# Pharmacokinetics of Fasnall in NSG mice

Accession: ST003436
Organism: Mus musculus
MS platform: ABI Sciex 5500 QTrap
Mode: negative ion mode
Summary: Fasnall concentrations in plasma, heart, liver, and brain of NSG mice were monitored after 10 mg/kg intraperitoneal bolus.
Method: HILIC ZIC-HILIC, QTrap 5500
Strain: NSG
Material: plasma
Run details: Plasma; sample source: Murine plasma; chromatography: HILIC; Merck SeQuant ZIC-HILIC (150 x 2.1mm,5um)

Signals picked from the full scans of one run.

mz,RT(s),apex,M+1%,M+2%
253.217,62,9.1e2,-,-
253.217,80,1.1e5,-,-
227.202,80,4.9e4,-,-
255.230,82,4.5e5,-,-
78.960,85,8.8e2,-,-
269.249,87,2.8e4,-,-
143.108,88,9.2e4,-,-
88.052,150,1.3e4,-,-
73.030,158,6.5e4,-,-
87.009,184,1.0e7,-,-
71.014,184,1.8e5,-,-
59.014,200,5.7e5,-,-
44.998,218,1.3e6,-,-
147.045,222,1.5e5,-,-
62.033,242,4.0e6,-,-
78.960,278,1.8e2,-,-
120.012,315,1.8e4,-,-
78.960,326,4.7e2,-,-
78.960,329,3.1e2,-,-
78.960,341,2.4e2,-,-
272.900,355,1.5e3,-,-
120.012,356,6.8e4,-,-
102.056,373,2.9e4,-,-
128.035,373,5.5e3,-,-
79.957,381,5.1e5,-,-
87.009,383,2.7e3,-,-
88.040,385,2.8e3,-,-
73.033,399,7.7e5,-,-
99.009,399,9.9e4,-,-
88.040,416,4.7e3,-,-
78.960,418,2.4e2,-,-
120.012,420,6.7e3,-,-
71.014,431,3.0e4,-,-
115.004,433,7.6e4,-,-
71.014,433,2.0e4,-,-
408.011,452,1.4e2,-,-
120.012,458,1.1e4,-,-
71.014,466,3.3e3,-,-
71.014,485,7.2e3,-,-
111.009,504,3.3e4,-,-
71.014,504,7.4e3,-,-
115.004,514,3.9e4,-,-
71.014,514,8.3e3,-,-
87.009,577,2.6e3,-,-
173.009,649,3.2e4,-,-
